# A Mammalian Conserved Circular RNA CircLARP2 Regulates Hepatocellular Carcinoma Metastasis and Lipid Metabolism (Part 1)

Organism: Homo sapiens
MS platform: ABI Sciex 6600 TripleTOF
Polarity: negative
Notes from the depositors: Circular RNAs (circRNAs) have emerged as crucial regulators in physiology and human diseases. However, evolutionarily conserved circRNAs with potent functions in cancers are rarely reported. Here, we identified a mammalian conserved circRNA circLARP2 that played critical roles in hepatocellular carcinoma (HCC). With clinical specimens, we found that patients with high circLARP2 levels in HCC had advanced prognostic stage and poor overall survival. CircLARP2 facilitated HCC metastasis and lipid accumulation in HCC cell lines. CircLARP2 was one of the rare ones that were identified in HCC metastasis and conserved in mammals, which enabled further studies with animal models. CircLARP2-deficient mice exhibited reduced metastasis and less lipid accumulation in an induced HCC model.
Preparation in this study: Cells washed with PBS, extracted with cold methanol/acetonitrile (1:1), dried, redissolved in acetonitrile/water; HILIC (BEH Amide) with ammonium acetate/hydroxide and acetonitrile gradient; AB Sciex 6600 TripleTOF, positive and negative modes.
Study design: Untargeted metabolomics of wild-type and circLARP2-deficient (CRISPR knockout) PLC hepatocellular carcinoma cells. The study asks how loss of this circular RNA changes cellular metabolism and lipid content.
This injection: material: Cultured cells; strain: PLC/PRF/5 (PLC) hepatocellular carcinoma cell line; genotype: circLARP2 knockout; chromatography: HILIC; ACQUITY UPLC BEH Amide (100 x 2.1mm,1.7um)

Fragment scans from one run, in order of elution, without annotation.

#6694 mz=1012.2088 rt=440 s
402.9933:58 606.0693:999 607.0729:226 608.0635:301 609.0687:44 806.9936:44 808.0078:44 809.1665:35 810.1381:35 1010.0683:35

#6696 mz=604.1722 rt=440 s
78.9601:107 96.9702:53 111.0103:53 158.9318:288 222.2507:107 222.7453:107 227.1202:107 228.9599:107 272.9583:107 282.0376:160 305.0212:160 359.9876:107 380.0165:799 380.0493:107 384.9850:295 403.0014:999 403.9921:107 486.0454:107

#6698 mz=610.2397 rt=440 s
282.0376:82 323.0245:39 362.0006:48 384.9795:177 402.9929:51 606.0688:999

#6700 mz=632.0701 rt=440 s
78.9626:40 158.9230:24 176.9378:31 272.9630:47 308.0422:49 326.0444:32 362.0006:30 384.9823:384 387.9961:154 401.9950:93 410.9810:135 495.0143:30 585.0391:66 606.0688:55 614.0581:190 628.0543:343 629.0513:40 632.0681:999

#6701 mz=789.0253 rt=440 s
384.9823:357 402.9816:113 464.9448:999 465.9573:35 482.9680:183 606.0688:43 629.0407:82 632.0681:84 691.0023:157 692.0220:35

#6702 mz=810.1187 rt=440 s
384.9795:203 385.9754:158 402.9872:369 404.0005:448 404.9953:409 405.9941:241 486.1198:90 526.0936:80 527.1028:189 606.0757:596 607.0690:999 807.6077:86

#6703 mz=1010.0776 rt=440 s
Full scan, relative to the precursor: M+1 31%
402.9957:38 606.0688:999 607.0724:35 807.0009:38 1010.0674:47

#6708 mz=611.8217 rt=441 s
282.0353:65 323.0271:38 362.0086:48 384.9823:186 402.9929:70 606.0723:999

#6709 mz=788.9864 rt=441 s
384.9850:169 402.9957:109 464.9479:678 465.9482:21 482.9649:34 606.0792:295 629.0477:86 691.0281:76 709.0139:26 709.0438:26 788.9804:999

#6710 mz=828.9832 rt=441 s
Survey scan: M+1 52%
402.9901:373 403.9893:30 406.9715:40 464.9388:40 482.9772:30 504.9458:999 730.9908:30 788.9922:89

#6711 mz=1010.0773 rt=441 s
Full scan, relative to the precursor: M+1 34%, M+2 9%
402.9901:45 606.0723:999 607.0759:32 806.9969:43 1010.0719:65

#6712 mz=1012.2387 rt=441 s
402.9957:139 606.0688:999 607.0690:334 608.0734:537 609.0786:41 809.0139:55 809.1338:36 809.1498:44

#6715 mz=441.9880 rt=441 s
158.9213:37 176.9379:39 238.8905:999

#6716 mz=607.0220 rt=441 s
78.9589:86 158.9249:99 176.9342:54 272.9585:122 273.9623:48 282.0378:272 283.0417:244 300.0504:77 301.0516:69 323.0298:172 324.0307:179 362.0035:299 363.0068:245 384.9826:807 385.9840:999 402.9932:329 403.9952:399 509.0973:44

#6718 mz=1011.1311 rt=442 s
402.9848:71 403.9924:38 606.0728:629 607.0729:999 608.0670:68 807.0055:56 807.9957:92

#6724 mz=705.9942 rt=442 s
238.8884:233 242.8530:172 324.8558:73 337.8797:73 347.9571:73 354.8741:316 386.9315:73 388.9574:73 402.9989:639 445.9285:191 466.9045:122 468.9045:999 469.9183:98 484.9065:98 502.9148:729 669.9783:845 687.9736:98 705.9983:295

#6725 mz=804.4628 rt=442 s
158.9284:98 176.9305:98 238.8905:49 305.0166:49 384.9826:245 400.9761:98 400.9873:98 402.9960:999 445.9315:49 468.9106:147 481.0033:147 499.0025:98 499.0276:98 502.9148:98 614.0586:98 670.0001:98 709.0107:196 709.0444:98

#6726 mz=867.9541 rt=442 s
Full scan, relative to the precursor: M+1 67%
238.8949:999 340.8150:50 340.8461:50 402.9932:99 403.0186:50 441.9584:50 441.9820:50 464.9119:50 464.9634:99 544.8940:50 544.9169:50 584.9104:50 606.0278:50 606.0659:398 664.8780:450 755.9825:50 805.0109:99 867.9624:149

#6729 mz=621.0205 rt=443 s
78.9589:64 96.9689:39 111.0192:83 158.9248:69 236.9810:63 296.9986:832 305.0165:59 323.0247:999 380.0167:81 384.9880:74 402.9903:838

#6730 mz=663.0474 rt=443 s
158.9319:32 272.9515:31 297.0010:55 305.0165:48 323.0323:35 384.9935:131 402.9988:999 540.0437:96 541.0695:271 663.0530:710

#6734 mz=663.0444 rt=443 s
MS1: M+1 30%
111.0192:45 158.9231:82 272.9654:34 297.0010:56 305.0165:56 323.0298:147 329.0403:45 358.9648:34 384.9797:107 402.9875:999 409.0209:34 418.9902:34 540.0535:132 541.0565:412 621.0562:56 663.0494:964

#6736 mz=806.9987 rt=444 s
402.9931:999 403.9923:30 482.9559:43

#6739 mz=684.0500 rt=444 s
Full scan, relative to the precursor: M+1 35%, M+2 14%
282.0404:73 323.0300:316 378.0282:54 382.9893:96 384.9883:40 400.9960:34 402.9935:29 444.9472:344 462.9600:150 480.9758:99 526.1072:34 535.0369:55 568.0593:59 586.0803:40 630.0323:70 648.0300:259 666.0456:286 684.0545:999

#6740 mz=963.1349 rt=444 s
378.0282:6 384.9828:6 444.9383:6 462.9510:6 480.9789:6 606.0766:6 629.0733:6 634.0735:49 648.0336:6 657.0718:6 666.0347:11 684.0361:21 828.0579:11 963.1208:999

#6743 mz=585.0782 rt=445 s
78.9590:451 96.9689:936 158.9232:204 171.9791:207 176.9343:155 251.9429:118 282.0380:363 284.0024:155 300.0432:155 302.9662:118 304.0359:226 323.0250:118 343.9951:155 362.0038:588 380.0170:999 423.9985:270 428.0240:266 442.0147:659

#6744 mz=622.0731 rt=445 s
158.9250:111 282.0380:151 300.0505:41 361.9984:47 380.0143:999 381.0175:58 402.9935:118 604.0649:100 622.0656:290

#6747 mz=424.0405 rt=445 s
78.9601:999 105.9961:94 125.0310:38 143.0423:38 151.0534:38 153.0650:75 160.0035:38 165.0658:38 170.0604:38 179.0448:75 179.0580:57 196.0198:38 197.0520:57 225.0454:57 253.0455:94 303.0317:75 388.0153:239 406.0223:94

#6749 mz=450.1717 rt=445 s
59.0168:160 78.9539:53 85.0425:107 100.0396:323 101.0258:107 119.0352:355 128.0309:107 167.0776:354 171.0752:107 177.0368:107 185.0546:214 185.0928:378 211.0684:792 229.0831:999 321.1180:293 406.1950:160 436.1811:107 450.1782:509

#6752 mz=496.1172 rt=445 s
88.0410:121 96.9715:121 105.9975:302 143.0440:121 153.0668:302 167.0831:181 169.0650:121 171.0733:121 197.0560:999 211.0684:377 243.0191:121 268.0980:121 286.1038:181 300.0451:121 318.0710:302 320.0940:242 336.0557:181 346.0407:181

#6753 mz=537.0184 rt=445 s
78.9601:76 96.9660:51 158.9371:51 197.0579:76 210.9970:51 213.0122:101 274.9560:76 290.9633:51 292.9705:76 307.0220:51 323.0219:602 324.0050:51 324.0253:539 325.0327:999 384.9711:51 386.9780:126 404.9895:51 493.1651:76

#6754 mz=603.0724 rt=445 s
78.9613:63 96.9646:42 96.9702:63 111.0221:42 158.9247:428 176.9377:85 282.0375:367 323.0269:42 325.0276:63 362.0004:106 380.0136:999 381.9801:136 384.9711:63 384.9987:42 399.9858:42 402.9927:85 537.0367:42 603.0731:563

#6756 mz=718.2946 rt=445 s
229.0087:27 322.0352:54 322.0604:81 337.1539:54 338.1531:27 380.0081:27 483.2179:54 581.1877:54 581.2216:81 582.2213:54 599.2249:179 606.0824:54 664.2324:54 682.2573:135 700.2298:54 700.2707:530 701.2750:54 718.2928:999

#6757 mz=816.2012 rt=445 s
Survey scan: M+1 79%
169.0321:15 272.0907:39 304.0574:43 306.0748:136 338.0446:69 433.1374:23 465.1204:23 467.1408:23 509.1094:31 511.1214:39 543.1006:31 687.1511:23 700.2595:31 718.2664:23 738.2303:180 772.2131:149 773.2170:23 816.1954:999

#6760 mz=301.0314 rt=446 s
62.9657:35 78.9589:999 96.9674:120 120.9701:35 138.9795:87 170.9502:69 188.9648:217 232.9015:35 241.0146:444 264.9278:52 301.0293:69

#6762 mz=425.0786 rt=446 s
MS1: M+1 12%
74.0072:43 74.0241:86 78.9626:199 100.0044:43 105.9990:859 120.0107:86 125.0703:43 143.0457:43 151.0482:86 151.9839:43 153.0650:567 158.9211:43 175.0159:43 183.0415:65 197.0540:999 225.0454:65 272.0976:86 306.0748:86

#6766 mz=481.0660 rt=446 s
78.9564:117 111.0206:559 134.0495:225 143.0474:229 158.9247:138 160.0071:219 171.0752:117 174.9769:117 177.0331:94 209.0604:187 225.0496:410 253.0432:999 259.0396:117 271.0602:400 303.0317:117 305.0457:263 346.0538:117 347.0504:173

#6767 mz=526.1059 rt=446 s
78.9576:75 96.9674:60 111.0176:60 134.0463:30 143.0423:30 153.0650:45 197.0520:60 210.9970:45 225.0538:45 229.0193:60 253.0455:75 253.0544:45 300.0451:75 323.0396:60 350.0935:60 414.0774:45 483.0882:75 526.0999:999

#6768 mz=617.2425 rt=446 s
337.1565:99 338.1273:58 373.1694:58 409.1683:67 453.1585:104 454.1581:20 484.1976:148 502.2086:115 526.0999:20 581.1979:32 581.2216:60 599.2249:513 600.2366:31 617.2375:999

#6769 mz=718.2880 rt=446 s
337.1487:42 373.1694:56 391.1659:28 409.1655:28 453.1585:42 453.1794:56 483.2179:56 484.1914:56 502.2086:42 581.2114:89 599.2352:281 617.2445:306 618.2433:56 638.2544:42 682.2610:148 700.2856:279 701.2787:42 718.2852:999

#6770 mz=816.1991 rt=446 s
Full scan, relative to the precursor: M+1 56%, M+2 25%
254.0770:26 272.0721:20 272.0907:39 304.0623:109 306.0773:110 338.0394:57 399.1544:20 433.1432:20 465.1113:20 467.1439:20 477.1337:26 508.0732:20 511.1183:26 617.2410:26 718.2739:33 738.2150:187 772.2249:154 816.1995:999

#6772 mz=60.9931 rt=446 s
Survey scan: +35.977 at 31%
60.9934:999 61.0154:999

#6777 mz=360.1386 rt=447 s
74.0278:329 78.9576:658 96.0137:494 96.9660:329 115.0089:329 120.0092:999 120.0184:329 126.0560:329 128.0342:494 129.1000:329 143.0491:494 168.0289:494 175.0179:494 178.8795:329 183.0397:329 184.0449:329 212.9611:329 226.1197:494

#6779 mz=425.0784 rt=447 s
74.0230:31 78.9589:186 86.0249:31 97.0408:31 105.9947:999 112.0371:31 120.0138:46 125.0688:31 128.0310:31 128.0405:31 151.0500:46 151.0604:46 153.0686:815 154.0646:46 197.0521:842 254.0838:46 272.0792:46 304.0601:46

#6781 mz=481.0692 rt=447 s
41.9987:92 111.0177:388 134.0528:123 143.0424:189 160.0054:123 165.0659:259 181.0604:153 191.0471:123 197.0600:123 209.0564:171 225.0518:625 253.0479:999 259.0375:153 271.0604:306 272.0885:163 303.0221:123 304.0576:123 305.0385:198

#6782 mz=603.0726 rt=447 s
78.9601:37 96.9688:37 158.9248:331 176.9341:55 180.9924:37 209.0585:55 225.0434:37 253.0456:92 271.0465:37 282.0377:384 303.0294:37 343.9894:37 361.9979:116 380.0110:999 380.7866:37 381.9830:110 384.9823:37 603.0735:597

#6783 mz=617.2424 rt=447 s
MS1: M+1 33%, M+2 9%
337.1489:85 338.1326:58 373.1723:52 380.0083:35 391.1550:18 409.1628:23 453.1558:103 483.2213:15 484.2009:92 502.2057:110 581.2219:41 599.2321:485 600.2335:39 617.2483:999

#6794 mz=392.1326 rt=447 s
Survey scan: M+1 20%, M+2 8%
59.0126:302 71.0149:302 74.0061:302 78.9601:453 88.0371:453 89.0273:302 96.9702:302 97.0394:302 118.0485:302 125.0720:302 132.0286:920 132.0350:302 153.0599:302 156.0768:999 157.0579:755 169.0633:302 197.0600:453 272.0815:604

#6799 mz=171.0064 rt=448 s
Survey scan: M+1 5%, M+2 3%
78.9576:999 96.9687:32

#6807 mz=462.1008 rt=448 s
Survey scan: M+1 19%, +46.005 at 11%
78.9576:260 96.9687:34 110.9821:31 171.0035:999 290.0866:52

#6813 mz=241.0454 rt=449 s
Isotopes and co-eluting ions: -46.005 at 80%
59.0103:250 66.0316:500 78.9626:999 85.0282:250 87.0064:250 96.0425:250 96.9687:500 111.0072:250 123.0560:749 125.0389:500 153.0633:500 153.0737:250 225.0285:250

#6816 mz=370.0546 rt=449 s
78.9563:999 96.9674:247 110.0338:42 138.9811:42 370.0597:406

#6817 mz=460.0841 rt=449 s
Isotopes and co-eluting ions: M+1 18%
78.9588:150 96.9674:999 168.9919:299

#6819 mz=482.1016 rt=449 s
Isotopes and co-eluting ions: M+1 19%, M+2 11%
74.0266:70 78.9576:37 105.9946:377 143.0457:38 153.0685:317 171.0072:291 177.0349:36 195.0393:30 197.0539:999 254.0455:30 254.0747:68 272.0860:118 304.0623:43 306.0747:294

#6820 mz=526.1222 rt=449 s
105.9960:62 118.0530:62 143.0474:62 153.0668:354 153.1033:46 171.0788:62 177.0330:46 195.0393:77 197.0559:999 231.0396:77 241.0865:216 254.0747:62 272.0883:77 306.0723:199 316.1142:128 348.0877:311 350.1039:343 483.0943:112

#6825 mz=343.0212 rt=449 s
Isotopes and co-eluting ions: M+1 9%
78.9576:999 96.9674:83 171.0036:933 178.8832:47 212.9610:210

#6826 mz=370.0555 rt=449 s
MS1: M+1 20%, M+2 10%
62.9624:33 78.9601:999 96.9702:201 148.9693:33 171.0091:167 212.9651:33

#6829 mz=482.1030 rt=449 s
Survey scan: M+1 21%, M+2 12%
96.9716:75 105.9961:252 143.0441:48 153.0651:393 168.9920:37 177.0312:36 197.0560:999 254.0770:78 272.0907:82 306.0749:277

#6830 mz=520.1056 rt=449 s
78.9576:257 87.0078:33 96.9702:635 105.9961:83 138.9812:115 153.0634:220 177.0331:33 197.0540:491 211.0011:356 229.0088:999 254.0793:33 272.0884:50 304.0600:50 306.0503:33 306.0773:115

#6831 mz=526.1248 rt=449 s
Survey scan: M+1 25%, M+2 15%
78.9564:50 96.9674:67 105.9990:84 118.0531:143 143.0474:67 153.0686:177 197.0540:999 210.9991:67 229.0109:191 231.0440:67 241.0801:390 254.0748:84 300.0452:84 306.0798:110 316.1144:300 323.0194:67 348.0826:420 350.0988:734

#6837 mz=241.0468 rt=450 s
59.0136:333 66.0362:666 78.9589:999 123.0545:666 125.0279:333 125.0405:999 153.0738:999 225.0349:333

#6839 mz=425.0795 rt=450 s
58.0290:35 74.0230:35 78.9576:220 99.0582:35 105.9975:242 143.0441:216 153.0686:469 169.0632:100 171.0091:181 171.0789:227 197.0540:999 212.9651:35 231.0461:47 249.0603:47

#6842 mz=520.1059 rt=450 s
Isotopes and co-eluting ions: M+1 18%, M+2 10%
78.9576:340 96.9702:565 138.9812:84 187.0229:36 211.0011:264 219.0468:36 229.0130:999 339.0789:36 346.0512:36

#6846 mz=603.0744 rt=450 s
158.9247:219 176.9378:32 282.0376:287 290.0796:60 323.0220:60 362.0032:90 380.0137:999 381.9857:128 384.9850:32 603.0733:516

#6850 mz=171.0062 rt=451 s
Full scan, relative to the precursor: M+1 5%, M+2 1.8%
78.9602:999

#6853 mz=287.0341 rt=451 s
74.0230:31 78.9577:999 96.9522:31 96.9702:155 100.0087:62 108.0428:62 136.9643:124 138.9697:31 165.0714:62 171.0036:31 179.0430:31 210.9992:31 225.0203:31

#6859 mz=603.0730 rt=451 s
96.9730:41 158.9230:234 176.9360:43 282.0377:268 323.0347:39 362.0087:112 380.0084:999 381.9776:82 384.9879:41 603.0735:396

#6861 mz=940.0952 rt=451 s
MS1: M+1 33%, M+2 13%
78.9589:10 158.9248:10 210.9992:7 282.0424:10 380.0056:28 380.0221:29 384.9741:10 603.0563:7 604.0712:7 611.0397:50 612.0404:7 622.0684:7 634.0623:7 805.0463:7 922.0829:10 937.1246:7 937.1504:7 940.0992:999

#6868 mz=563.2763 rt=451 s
78.9602:296 96.9744:135 111.0147:81 128.0358:54 148.9574:54 158.9266:193 176.9322:54 208.9854:81 238.9947:135 241.0213:81 272.9607:81 305.0066:81 323.0221:999 324.0204:81 338.9781:81 384.9851:461 402.9874:521 403.9978:81

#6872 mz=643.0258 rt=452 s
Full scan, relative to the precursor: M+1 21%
78.9577:50 158.9230:34 174.9473:50 282.0353:50 305.0189:50 318.9815:67 323.0196:210 364.9796:111 380.0084:238 382.9944:999 384.9851:269 401.0068:165 401.9951:97 444.9437:67 588.9747:174 604.0540:228 607.0068:295 625.0403:210

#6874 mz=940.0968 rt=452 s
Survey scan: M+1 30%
78.9564:7 259.0172:49 323.0272:45 324.0406:7 384.9879:17 403.0748:10 485.0826:14 565.0453:19 566.0577:7 611.0466:77 612.0474:10 634.0587:7 727.0908:72 728.1028:7 805.0463:7 937.1074:14 937.1375:10 940.0949:999

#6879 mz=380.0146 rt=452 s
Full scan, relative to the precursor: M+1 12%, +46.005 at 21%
78.9576:999 96.9730:226 158.9265:832 176.9322:144 176.9471:58 241.0147:87 264.0275:58 282.0353:608 300.0453:58 361.9899:58 380.0137:265

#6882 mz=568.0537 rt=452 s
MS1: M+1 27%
78.9589:146 80.9629:51 96.9702:51 158.9212:41 241.0169:77 243.0126:41 272.9606:41 320.9822:51 323.0271:530 324.0254:697 325.0354:702 326.0393:918 384.9878:51 386.9865:82 387.9933:145 402.9957:51 405.9969:51 568.0585:999

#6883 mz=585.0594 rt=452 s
78.9576:212 96.9688:106 158.9247:430 171.9844:132 176.9359:132 241.0147:79 251.9381:79 282.0424:377 323.0245:132 324.0254:224 325.0379:163 326.0190:106 326.0368:132 362.0032:490 380.0083:999 473.0422:106 568.0518:174 585.0629:519

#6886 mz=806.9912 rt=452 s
402.9929:999 403.9921:31 482.9618:47 727.1057:50
